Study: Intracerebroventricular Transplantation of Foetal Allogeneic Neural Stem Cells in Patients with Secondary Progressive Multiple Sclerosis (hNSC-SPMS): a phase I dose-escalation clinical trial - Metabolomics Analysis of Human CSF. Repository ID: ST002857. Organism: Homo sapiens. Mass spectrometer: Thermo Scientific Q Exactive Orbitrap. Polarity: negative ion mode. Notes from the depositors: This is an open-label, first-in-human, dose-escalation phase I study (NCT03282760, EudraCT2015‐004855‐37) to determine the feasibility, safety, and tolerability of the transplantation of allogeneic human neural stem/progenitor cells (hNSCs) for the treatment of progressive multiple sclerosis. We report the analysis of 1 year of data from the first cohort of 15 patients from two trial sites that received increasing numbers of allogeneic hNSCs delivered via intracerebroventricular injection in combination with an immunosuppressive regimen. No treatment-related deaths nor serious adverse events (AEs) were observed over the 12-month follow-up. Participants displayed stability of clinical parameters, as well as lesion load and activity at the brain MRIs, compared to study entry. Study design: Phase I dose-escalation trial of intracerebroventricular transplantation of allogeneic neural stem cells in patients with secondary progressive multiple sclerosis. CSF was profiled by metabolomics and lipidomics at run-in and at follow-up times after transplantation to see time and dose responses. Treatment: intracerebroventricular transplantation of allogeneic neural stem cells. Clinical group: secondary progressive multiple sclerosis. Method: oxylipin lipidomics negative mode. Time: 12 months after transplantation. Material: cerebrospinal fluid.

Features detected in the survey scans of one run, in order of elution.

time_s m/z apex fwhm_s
345 449.3119 2.3e4 4
346 597.0804 9.9e4 3
346 186.0665 2.5e4 2
346 701.1662 3.0e5 3
346 733.0655 2.6e5 5
346 347.0112 1.8e5 2
346 423.0093 1.8e5 2
346 697.1471 1.6e5 3
346 589.0700 1.2e5 1
346 771.1155 1.2e5 2
346 772.1165 1.0e5 2
346 389.0585 7.0e4 2
346 703.1419 6.9e4 3
346 711.1665 5.9e4 3
346 735.0637 5.7e4 9
346 274.9719 5.3e4 2
346 453.0370 4.1e4 2
346 641.0142 3.9e4 9
346 477.3434 3.8e4 3
346 232.9243 3.6e4 2
346 713.0564 3.5e4 2
346 683.1497 3.0e4 3
346 716.1811 2.7e4 2
346 141.0739 2.2e4 2
346 539.0929 1.4e5 2
346 465.0565 1.4e5 2
346 304.9643 1.3e5 2
346 699.1483 1.2e5 2
346 695.1659 1.1e5 3
346 393.0168 3.7e4 2
346 725.1765 3.0e4 2
347 463.0956 9.5e4 2
347 571.1113 7.9e4 2
347 681.1512 7.0e4 3
347 522.3255 6.5e4 2
347 415.0922 5.3e4 2
347 343.0527 4.3e4 2
347 775.2043 3.9e4 2
347 301.0056 3.4e4 3
347 224.0314 2.7e5 2
347 719.1496 2.5e5 3
347 696.1469 2.5e5 3
347 698.1462 1.5e5 3
347 165.2607 1.5e5 2
347 710.1656 1.2e5 3
347 167.0192 7.8e4 4
347 682.1503 5.9e4 3
347 746.1690 5.7e4 2
347 519.8351 5.4e4 2
347 169.0337 5.1e4 3
347 715.1813 4.5e4 3
347 680.1546 4.3e4 3
347 739.1919 4.1e4 3
347 414.9975 4.0e4 4
347 150.9878 3.9e4 4
347 523.3252 3.7e4 2
347 223.1447 3.2e4 3
347 593.4793 2.8e4 3
347 193.0611 2.5e4 4
347 152.0818 2.5e4 2
347 183.1132 2.4e4 4
347 141.0294 2.2e4 4
347 754.1909 2.2e4 2
347 240.0634 1.4e5 3
347 164.8180 1.3e5 2
347 773.2049 5.5e4 2
347 211.0457 4.9e4 4
347 747.1682 4.8e4 1
347 193.0352 2.7e4 2
348 490.9968 1.6e5 5
348 770.1329 4.1e4 2
348 323.2204 3.5e4 2
348 761.1321 3.3e4 2
348 742.1175 3.3e4 1
348 755.1326 3.1e4 1
348 432.0332 2.8e4 2
348 734.0961 1.6e5 2
348 756.1151 1.1e5 2
348 210.0658 6.5e4 4
348 255.2328 1.5e5 3
348 403.3063 4.8e4 2
348 600.0603 2.4e4 2
348 151.0615 2.1e4 3
349 447.0642 1.5e5 4
349 357.0140 1.2e5 4
349 595.4946 6.5e4 3
349 283.2643 3.8e4 4
349 565.1090 4.6e4 3
349 159.0402 4.1e4 7
349 214.0981 2.6e4 5
349 237.1240 2.6e4 5
349 152.0342 2.4e4 6
349 299.0510 2.3e4 3
349 667.1415 2.0e5 2
349 685.1518 1.8e5 2
349 721.1270 9.6e4 2
349 250.1559 2.2e4 2
350 797.1267 2.2e5 2
350 793.1692 1.8e5 2
350 795.1670 1.6e5 2
350 794.1695 1.6e5 2
350 283.0858 7.0e4 4
350 206.9963 6.3e4 2
350 492.9953 5.0e4 4
350 584.0467 4.5e4 4
350 725.1238 3.8e4 2
350 579.0701 2.3e5 3
350 625.1487 2.2e5 2
350 715.1259 1.8e5 3
350 761.1505 1.6e5 2
350 463.0594 3.1e4 3
350 171.0302 2.7e4 5
350 655.0670 1.2e5 3
350 247.1200 2.9e4 3
351 657.1587 2.0e5 24
351 565.0157 4.9e4 4
351 732.0669 2.8e5 3
351 734.0650 1.1e5 2
351 223.3755 6.7e4 4
351 222.6786 5.8e4 3
351 239.4451 5.6e4 4
351 238.6718 4.6e4 3
351 193.1087 2.2e4 2
351 654.0868 2.1e5 5
351 713.0550 4.4e4 3
351 152.0535 2.6e4 6
352 653.0868 2.5e5 5
352 203.0567 2.6e4 5
352 171.0554 2.4e4 3
353 779.1161 1.7e5 3
353 243.1248 2.3e4 2
353 449.3122 2.3e4 2
353 748.1366 2.9e5 5
353 283.2643 1.2e5 2
353 107.0601 2.6e4 3
353 220.0723 2.0e4 6
353 773.2065 5.7e4 3
353 129.0319 3.9e4 8
353 179.0453 2.9e4 6
353 417.0718 2.6e4 2
353 297.1530 2.2e4 5
354 719.1495 1.6e5 4
354 568.0889 1.1e5 3
354 752.1944 7.6e4 2
354 563.1292 6.0e4 2
354 656.0873 5.6e4 4
354 767.2079 4.8e4 2
354 766.2090 3.8e4 2
354 723.1464 5.6e4 3
354 769.1869 3.7e4 3
354 659.1576 3.5e4 23
354 768.1888 3.4e4 2
354 713.1471 2.8e4 2
354 570.0862 2.5e4 2
354 256.1301 2.1e4 3
354 159.0190 2.2e4 2
355 668.1428 4.0e4 3
355 727.1089 3.0e4 6
355 244.1090 2.5e4 2
356 253.1195 2.9e4 5
356 449.3127 4.0e4 3
357 141.0296 2.1e4 3
357 767.5322 3.1e4 2
358 115.9194 3.4e4 23
358 117.0274 2.3e4 5
359 491.3594 5.7e4 5
359 129.0319 5.1e4 5
359 781.5479 4.2e4 3
359 248.1041 2.4e4 10
359 257.1043 2.4e4 5
359 185.0712 2.0e4 6
359 795.5635 5.1e4 3
359 769.5477 4.1e4 2
359 473.3999 3.3e4 2
359 119.0432 2.2e4 4
360 202.1079 2.3e4 14
361 497.0928 3.7e4 37
361 154.0275 2.4e4 5
361 229.0728 2.4e4 11
361 511.2338 2.3e4 5
361 157.0861 2.1e4 7
362 272.1506 3.1e4 9
362 224.1035 2.3e4 9
362 226.1194 2.2e4 12
362 141.0297 2.2e4 4
362 239.1032 2.1e4 4
362 177.0409 2.3e4 4
362 112.0754 2.6e4 8
362 170.1177 2.5e4 6
362 228.0775 2.1e4 5
363 265.1558 2.7e4 5
363 159.0402 2.6e4 9
363 208.0973 2.6e4 8
363 213.1240 2.1e4 5
363 117.0081 2.0e4 3
364 263.1402 2.1e4 3
364 156.0194 2.0e4 5
364 168.0194 2.0e4 5
364 127.0390 2.6e4 3
364 223.3755 2.3e4 4
364 165.2612 2.0e4 2
365 618.4774 5.4e4 5
365 128.0117 2.3e4 5
365 122.0110 2.0e4 3
365 212.1035 2.4e4 10
367 174.0412 2.3e4 10
367 219.0771 2.2e4 5
367 196.0510 2.0e4 5
367 251.1401 2.5e4 16
367 132.0321 2.1e4 4
367 113.0231 2.0e4 4
368 263.1402 2.1e4 3
368 265.1558 2.6e4 7
368 225.1604 2.6e4 10
368 150.0742 2.5e4 12
369 160.0616 2.0e4 4
369 229.0729 2.3e4 4
369 224.0934 2.2e4 4
369 177.0409 2.1e4 3
371 233.0927 2.1e4 7
371 233.1292 2.2e4 8
371 112.0755 2.1e4 5
372 253.1194 2.3e4 12
372 141.0547 2.0e4 7
372 223.3758 2.5e4 2
373 170.1178 2.2e4 4
373 141.0296 2.5e4 9
373 209.0827 2.2e4 7
374 132.0321 2.1e4 4
374 198.0415 2.4e4 7
374 172.0383 2.3e4 14
374 161.0539 2.0e4 3
374 160.0616 2.5e4 10
374 196.0510 2.3e4 7
375 120.0079 2.4e4 7
375 163.0696 2.1e4 12
375 168.0194 2.0e4 6
376 511.2338 2.8e4 10
376 186.0414 2.5e4 11
376 176.0709 2.4e4 11
376 108.0078 2.2e4 13
376 189.0852 2.2e4 5
376 142.0147 2.1e4 4
376 225.0884 2.0e4 5
376 200.0460 2.8e4 48
377 214.1085 2.1e4 2
377 191.0568 2.5e4 12
377 211.0729 2.4e4 14
378 128.0116 2.1e4 3
378 265.1558 2.2e4 8
378 202.1079 2.2e4 7
378 193.0725 2.2e4 6
378 216.0888 2.8e4 31
378 220.0723 2.7e4 19
378 190.0866 2.2e4 3
379 122.0110 2.3e4 12
379 160.0699 2.4e4 22
379 189.0410 2.5e4 8
379 119.0432 2.3e4 16
380 170.1177 2.4e4 6
380 233.1292 2.2e4 10
380 156.0194 2.4e4 22
380 258.1247 2.2e4 4
380 166.0693 2.1e4 16
380 141.0297 2.1e4 3
381 201.0664 2.4e4 8
381 162.0188 2.4e4 5
381 141.0547 2.3e4 7
381 226.0983 2.1e4 3
381 789.1456 2.1e4 3
381 159.0405 2.7e4 5
381 209.0828 2.4e4 4
382 129.0320 6.3e4 27
382 256.1301 2.1e4 5
382 267.1353 2.1e4 7
383 213.1240 2.5e4 13
383 132.0321 2.2e4 4
383 171.0431 2.5e4 6
384 160.0616 2.1e4 3
384 117.0081 2.1e4 3
384 187.0506 2.7e4 44
384 254.1046 2.6e4 29
384 463.2342 2.2e4 6
384 201.0663 2.1e4 2
385 145.0586 2.3e4 7
385 122.0110 2.0e4 3
385 215.0093 2.2e4 2
386 511.2337 2.5e4 7
386 215.0821 2.1e4 4
386 263.1401 2.7e4 3
386 391.0733 2.5e4 5
386 127.0389 2.2e4 3
386 222.0781 2.2e4 14
386 231.1135 2.2e4 17
387 131.0701 2.9e4 39
387 180.0561 2.8e4 17
387 208.0974 2.7e4 42
387 226.1194 2.6e4 22
387 163.0697 2.3e4 8
387 159.0402 2.3e4 5
387 136.0756 2.2e4 5
387 272.1506 2.3e4 28
387 672.1001 2.1e4 7
388 146.0462 2.0e4 4
388 196.0721 2.9e4 39
388 184.0873 2.8e4 40
388 226.0983 2.3e4 5
388 196.0511 2.3e4 11
388 191.0568 2.4e4 34
388 193.0725 2.3e4 5
389 287.1514 2.3e4 4
389 242.0934 2.7e4 11
389 447.0641 2.4e4 9
389 114.0741 2.2e4 6
390 258.1247 2.2e4 5
390 411.1581 2.0e4 4
390 174.0412 2.4e4 21
390 567.0883 2.3e4 5
390 258.1355 2.0e4 4
391 132.0320 2.3e4 2
391 242.0555 2.3e4 15
391 252.1353 2.2e4 7
391 189.0411 2.0e4 2
392 122.0110 2.3e4 13
392 222.0780 2.2e4 11
392 228.0776 2.5e4 24
393 145.0586 2.3e4 5
394 215.0569 2.0e4 4
395 159.0403 2.9e4 7
395 226.0982 2.3e4 10
395 202.1079 2.2e4 19
395 267.1352 2.1e4 4
395 201.1027 2.2e4 13
395 212.1036 2.0e4 3
396 112.0754 2.3e4 7
396 193.0514 2.2e4 4
396 216.0888 2.8e4 13
396 233.1292 2.3e4 15
396 155.0897 2.3e4 23
396 258.1247 2.3e4 4
396 136.0756 2.2e4 3
397 113.0231 2.3e4 3
397 172.0382 2.2e4 11
397 215.0093 2.1e4 4
397 215.0821 2.0e4 4
397 160.0616 2.8e4 18
397 209.0827 2.4e4 21
397 225.0885 2.2e4 20
397 262.1198 2.3e4 3
397 127.0389 2.2e4 10
397 447.0825 2.2e4 4
398 162.0188 2.2e4 3
398 128.0116 2.3e4 5
399 497.0927 2.8e4 10
399 225.1604 2.3e4 13
400 220.0724 2.7e4 29
400 248.1040 2.3e4 13
401 215.0570 2.0e4 4
402 189.0852 2.3e4 9
402 411.1582 2.2e4 16
402 196.0510 2.2e4 7
402 256.1301 2.1e4 6
402 156.0194 2.4e4 22
402 120.0079 2.1e4 7
402 148.0585 2.0e4 3
403 114.0741 2.0e4 2
404 166.0692 2.1e4 4
404 136.0757 2.4e4 4
404 155.0897 2.3e4 9
404 191.0190 2.1e4 8
404 511.2338 2.6e4 21
404 287.1515 2.1e4 3
405 226.1194 2.4e4 14
405 215.0822 2.1e4 17
405 511.1166 2.0e4 4
405 115.9195 2.0e4 4
405 185.0713 2.7e4 54
405 141.0297 2.1e4 3
405 141.0547 2.1e4 4
406 108.0078 2.2e4 8
406 186.0414 2.4e4 4
407 145.0585 2.2e4 7
408 161.0540 2.1e4 2
408 112.0755 2.0e4 4
408 340.2035 2.0e4 4
409 170.1178 2.3e4 9
409 239.1033 2.2e4 4
409 132.0321 2.2e4 11
410 249.9781 2.1e4 3
410 258.1248 2.1e4 5
410 231.1135 2.1e4 5
410 160.0616 2.4e4 3
411 171.0431 2.1e4 3
411 120.0079 2.0e4 4
412 148.0585 2.4e4 10
412 113.0231 2.1e4 7
412 497.0929 2.3e4 13
412 262.1197 2.2e4 3
412 201.1028 2.2e4 6
412 224.1287 2.8e4 59
412 128.0116 2.0e4 8
413 256.1301 2.5e4 5
413 191.0190 2.4e4 6
413 270.1542 2.3e4 2
413 258.1355 2.3e4 4
413 155.0897 2.2e4 2
413 122.0109 2.2e4 13
414 189.0411 2.2e4 3
415 196.0510 2.2e4 3
415 142.0148 2.1e4 2
415 225.0884 2.0e4 2
416 202.0729 2.3e4 20
